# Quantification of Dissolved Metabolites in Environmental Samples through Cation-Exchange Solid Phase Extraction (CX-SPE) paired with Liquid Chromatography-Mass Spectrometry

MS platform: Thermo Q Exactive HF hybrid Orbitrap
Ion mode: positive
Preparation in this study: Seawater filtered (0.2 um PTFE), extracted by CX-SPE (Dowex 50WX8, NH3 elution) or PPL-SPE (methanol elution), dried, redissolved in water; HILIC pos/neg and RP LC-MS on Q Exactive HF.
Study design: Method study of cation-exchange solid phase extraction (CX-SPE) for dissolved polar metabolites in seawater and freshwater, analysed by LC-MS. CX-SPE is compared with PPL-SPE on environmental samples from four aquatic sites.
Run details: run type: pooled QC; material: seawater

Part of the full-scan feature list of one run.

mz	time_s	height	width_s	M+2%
138.103	577	7.0e5	3	-
100.087	577	6.8e5	3	-
113.071	577	6.1e5	4	-
117.103	577	5.6e5	3	-
163.098	577	5.3e5	3	-
139.098	577	5.3e5	4	-
124.100	577	5.1e5	3	-
126.066	577	5.0e5	3	-
89.071	577	4.9e5	3	-
99.056	577	4.9e5	4	-
145.097	577	4.5e5	3	-
160.097	577	4.3e5	3	-
152.118	577	4.3e5	5	-
140.118	577	4.3e5	3	-
75.056	577	4.1e5	69	-
167.093	577	4.0e5	3	-
117.066	577	4.0e5	3	-
158.093	577	4.0e5	3	-
84.056	577	3.7e5	4	-
99.067	577	3.6e5	5	-
166.098	577	3.6e5	3	-
125.108	577	3.6e5	5	-
128.082	577	3.6e5	4	-
131.082	577	3.6e5	3	-
204.124	577	3.3e5	3	-
232.155	577	3.3e5	3	-
208.119	577	3.3e5	3	-
70.066	577	3.1e5	5	-
164.093	577	2.9e5	4	-
96.045	577	2.8e5	5	-
143.118	577	2.7e5	3	-
139.087	577	2.7e5	3	-
170.129	577	2.7e5	3	-
76.076	577	2.6e5	4	-
86.061	577	2.5e5	45	-
156.077	577	2.5e5	5	-
175.098	577	2.4e5	4	-
180.109	577	2.3e5	3	-
381.110	577	2.1e5	3	-
100.076	577	2.1e5	42	-
146.092	577	1.9e5	3	-
218.139	577	1.8e5	4	-
153.077	577	1.8e5	3	-
176.093	577	1.7e5	3	-
231.134	577	1.7e5	18	-
157.097	577	1.7e5	5	-
160.108	577	1.6e5	5	-
187.108	577	1.6e5	5	-
110.072	577	1.3e6	4	-
109.076	577	8.4e5	4	-
136.087	577	8.2e5	3	-
151.098	577	7.1e5	5	-
122.072	577	7.1e5	3	-
165.114	577	6.7e5	3	-
169.109	577	6.2e5	4	-
150.103	577	6.0e5	3	-
168.113	577	5.6e5	3	-
125.082	577	4.9e5	6	-
142.098	577	4.5e5	3	-
125.071	577	3.8e5	5	-
190.109	577	3.4e5	4	-
149.082	577	3.3e5	4	-
178.109	577	3.3e5	4	-
114.067	577	3.1e5	3	-
148.087	577	2.9e5	3	-
170.093	577	2.8e5	3	-
152.082	577	2.6e5	3	-
138.066	577	2.2e5	3	-
155.082	577	2.1e5	4	-
169.097	577	2.1e5	3	-
71.061	577	2.0e5	5	-
207.124	577	2.0e5	3	-
81.045	577	1.9e5	335	-
202.109	577	1.9e5	4	-
206.104	577	1.9e5	3	-
198.124	577	1.7e5	5	-
123.092	577	1.7e5	4	-
96.056	577	1.7e5	7	-
123.056	577	1.7e5	4	-
216.125	577	1.6e5	7	-
86.097	578	1.8e5	28	-
60.058	579	4.8e5	32	-
106.087	581	4.5e5	19	-
130.098	582	3.0e5	5	-
445.165	584	1.2e6	33	-
143.082	585	3.6e7	11	-
144.079	585	2.6e5	11	-
60.058	586	4.9e5	15	-
132.102	587	9.3e6	12	-
201.135	587	3.5e5	12	-
385.129	588	3.3e5	16	-
429.016	589	2.1e5	170	-
411.989	589	2.0e5	154	-
130.123	589	2.9e5	203	-
146.980	589	2.5e5	395	-
162.112	600	1.7e7	11	1
144.982	600	5.3e5	396	-
60.058	600	4.8e5	11	-
241.130	602	4.3e5	11	-
135.048	603	8.9e6	11	4
146.118	606	8.6e6	12	-
62.061	606	3.4e5	413	-
144.102	607	3.4e5	13	-
277.090	608	8.3e5	11	2
87.092	612	1.6e6	4	-
73.077	612	1.2e6	4	-
101.071	612	7.8e5	4	-
111.092	612	6.0e5	5	-
120.066	612	3.3e5	11	-
113.108	612	1.8e5	5	-
102.067	612	1.7e5	4	-
236.149	613	4.3e5	13	-
227.053	617	3.1e5	10	-
126.022	617	2.9e5	11	-
346.055	620	2.1e5	10	-
130.047	622	8.4e5	12	-
60.058	623	4.8e5	16	-
90.056	625	5.2e5	9	-
162.076	629	2.7e5	16	-
180.087	630	2.5e5	15	-
202.069	630	2.3e5	16	-
252.108	631	2.3e5	18	-
111.069	638	1.7e5	25	-
156.077	639	7.0e5	29	4
157.074	639	4.3e5	26	-
87.092	641	1.6e6	4	-
73.077	641	1.2e6	4	-
101.071	641	8.6e5	4	-
98.072	641	5.0e5	5	-
97.077	641	4.8e5	5	-
111.092	641	4.8e5	4	-
110.072	641	4.0e5	36	-
85.077	641	3.3e5	4	-
75.056	641	2.9e5	26	-
102.067	641	1.9e5	4	-
140.082	641	1.6e5	4	-
113.108	641	1.6e5	4	-
87.092	646	9.0e5	5	-
111.092	646	3.6e5	6	-
75.056	646	2.3e5	255	-
290.135	650	2.4e5	18	-
93.074	655	8.7e5	13	-
90.056	655	3.6e5	12	-
132.066	657	6.5e5	13	-
179.074	665	6.4e5	11	4
147.076	669	5.5e5	20	-
130.050	669	3.2e5	19	-
120.066	669	2.7e5	21	-
87.092	674	5.9e5	6	-
111.092	674	2.3e5	7	-
132.077	675	4.4e6	10	1
60.058	677	4.6e5	73	-
258.110	677	3.6e5	13	-
159.076	678	6.6e5	11	-
353.056	693	1.7e6	16	2
375.038	693	3.0e5	16	-
148.060	693	2.7e5	17	-
227.114	696	3.2e5	14	-
106.050	696	2.3e5	14	-
146.092	697	2.3e5	12	-
87.092	701	2.9e5	17	-
90.056	706	3.7e5	11	-
365.106	711	2.7e5	15	-
86.061	712	2.1e5	14	-
60.058	714	4.5e5	14	-
148.060	717	3.0e5	15	-
60.058	720	4.3e5	11	-
176.103	727	3.6e5	13	-
159.077	727	3.1e5	13	-
198.085	727	2.2e5	11	-
73.077	730	6.6e5	8	-
87.092	732	7.6e5	6	-
111.092	732	3.7e5	6	-
97.077	732	3.3e5	8	-
85.077	732	1.8e5	7	-
113.108	732	1.7e5	6	-
60.058	738	4.3e5	12	-
346.009	746	2.3e5	12	-
60.058	750	4.4e5	10	-
60.058	755	4.8e5	7	-
87.045	755	1.6e5	16	-
146.118	756	1.6e6	16	-
399.128	760	2.0e5	11	-
377.146	761	1.4e6	12	-
372.190	761	1.1e6	11	-
376.142	761	1.8e5	12	-
60.058	762	4.7e5	17	-
87.092	768	2.0e5	6	-
189.005	770	3.0e5	12	-
184.980	770	2.3e5	13	-
167.023	770	2.2e5	11	-
173.031	771	2.8e5	11	-
162.998	771	1.6e5	11	-
179.035	780	1.9e5	312	-
193.090	801	2.2e5	19	-
62.982	802	3.2e5	311	-
73.077	802	5.5e5	11	-
87.092	802	5.3e5	5	-
60.058	802	4.6e5	40	-
144.928	822	2.4e5	92	-
